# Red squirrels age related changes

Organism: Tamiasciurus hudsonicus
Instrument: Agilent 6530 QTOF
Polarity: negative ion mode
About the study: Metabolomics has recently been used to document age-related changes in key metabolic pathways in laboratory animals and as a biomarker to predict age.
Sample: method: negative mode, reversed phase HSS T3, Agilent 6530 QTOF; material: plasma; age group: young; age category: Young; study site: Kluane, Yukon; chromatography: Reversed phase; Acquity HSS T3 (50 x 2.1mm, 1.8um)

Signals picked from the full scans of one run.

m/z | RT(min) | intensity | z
471.244 | 19.40 | 3.6e3 | -
505.194 | 19.40 | 1.9e3 | 1
477.249 | 19.40 | 1.7e3 | -
437.220 | 19.42 | 2.4e3 | -
469.244 | 19.42 | 1.8e3 | 1
241.180 | 19.43 | 4.0e3 | -
287.222 | 19.43 | 2.5e3 | 1
437.215 | 19.44 | 1.8e3 | -
541.294 | 19.45 | 3.4e3 | 1
459.204 | 19.45 | 1.8e3 | -
551.322 | 19.45 | 8.9e3 | 1
315.195 | 19.45 | 2.8e3 | -
409.164 | 19.46 | 1.1e4 | 1
477.148 | 19.46 | 2.8e3 | -
512.047 | 19.46 | 1.8e3 | 1
430.281 | 19.50 | 2.7e3 | -
411.191 | 19.50 | 1.8e3 | 1
333.206 | 19.50 | 2.3e3 | -
379.213 | 19.52 | 2.2e3 | 1
630.326 | 19.53 | 4.6e3 | 1
507.280 | 19.53 | 2.0e3 | 1
463.212 | 19.53 | 1.8e3 | -
627.374 | 19.54 | 5.5e3 | -
625.358 | 19.55 | 5.7e3 | 1
419.261 | 19.55 | 2.5e3 | -
546.298 | 19.56 | 2.2e3 | 1
335.221 | 19.58 | 1.8e3 | -
406.192 | 19.59 | 4.0e3 | 2
311.222 | 19.59 | 2.5e3 | -
498.288 | 19.59 | 2.2e3 | 1
611.347 | 19.59 | 1.8e3 | 1
637.359 | 19.60 | 8.6e3 | 1
297.206 | 19.60 | 4.5e3 | 1
813.391 | 19.60 | 2.5e3 | 1
521.241 | 19.61 | 2.1e3 | 1
315.253 | 19.61 | 2.0e3 | 1
301.202 | 19.62 | 5.5e3 | 1
553.301 | 19.62 | 2.1e3 | -
551.321 | 19.62 | 2.0e3 | 1
580.325 | 19.63 | 5.9e3 | 1
509.275 | 19.63 | 3.0e3 | 1
243.194 | 19.65 | 1.7e3 | -
383.197 | 19.65 | 2.7e3 | -
415.195 | 19.66 | 7.1e3 | 1
657.313 | 19.66 | 3.1e3 | 1
827.553 | 19.67 | 4.0e3 | 1
405.167 | 19.67 | 2.3e3 | -
483.184 | 19.67 | 1.9e3 | 1
695.425 | 19.67 | 1.8e3 | -
995.660 | 19.68 | 3.9e3 | 1
611.372 | 19.68 | 3.3e3 | 1
385.220 | 19.68 | 2.2e3 | 1
633.328 | 19.69 | 2.0e3 | 1
559.277 | 19.69 | 1.7e3 | 1
542.333 | 19.69 | 1.7e3 | -
287.221 | 19.70 | 2.2e3 | 1
496.274 | 19.72 | 2.1e3 | -
309.206 | 19.72 | 1.7e3 | 1
311.223 | 19.73 | 3.5e3 | -
180.973 | 19.73 | 2.7e3 | -
359.207 | 19.74 | 7.4e3 | 1
604.326 | 19.74 | 2.2e3 | -
627.374 | 19.75 | 2.5e3 | 1
531.297 | 19.75 | 2.0e3 | 1
637.360 | 19.77 | 8.2e3 | 1
344.187 | 19.77 | 4.3e3 | 1
609.363 | 19.77 | 3.0e3 | 1
365.232 | 19.77 | 2.8e3 | 1
592.369 | 19.77 | 1.9e3 | -
311.217 | 19.77 | 1.9e3 | -
513.298 | 19.77 | 1.9e3 | -
523.326 | 19.78 | 4.9e3 | -
443.191 | 19.78 | 3.1e3 | 1
383.201 | 19.78 | 1.8e3 | -
243.196 | 19.79 | 9.2e3 | 1
419.263 | 19.79 | 2.4e3 | 1
315.195 | 19.79 | 2.3e3 | -
479.191 | 19.80 | 7.3e3 | 1
317.233 | 19.80 | 2.3e3 | -
469.163 | 19.80 | 2.2e3 | 1
175.023 | 19.80 | 5.9e3 | -
524.327 | 19.80 | 2.0e3 | -
447.179 | 19.80 | 2.0e3 | 1
505.245 | 19.82 | 1.7e3 | 1
313.238 | 19.83 | 3.9e3 | 1
233.153 | 19.84 | 4.3e3 | 1
395.208 | 19.85 | 1.1e4 | 1
497.278 | 19.85 | 5.2e3 | -
233.155 | 19.85 | 3.7e3 | 1
307.153 | 19.85 | 1.9e3 | -
305.139 | 19.86 | 3.1e3 | -
351.088 | 19.87 | 5.9e3 | 1
287.612 | 19.87 | 1.9e3 | -
371.208 | 19.88 | 5.7e3 | 1
281.175 | 19.88 | 2.3e3 | -
387.203 | 19.88 | 2.2e3 | 1
604.331 | 19.89 | 2.1e3 | 1
484.264 | 19.90 | 1.9e3 | 1
639.375 | 19.91 | 6.6e3 | 1
507.325 | 19.91 | 1.9e3 | -
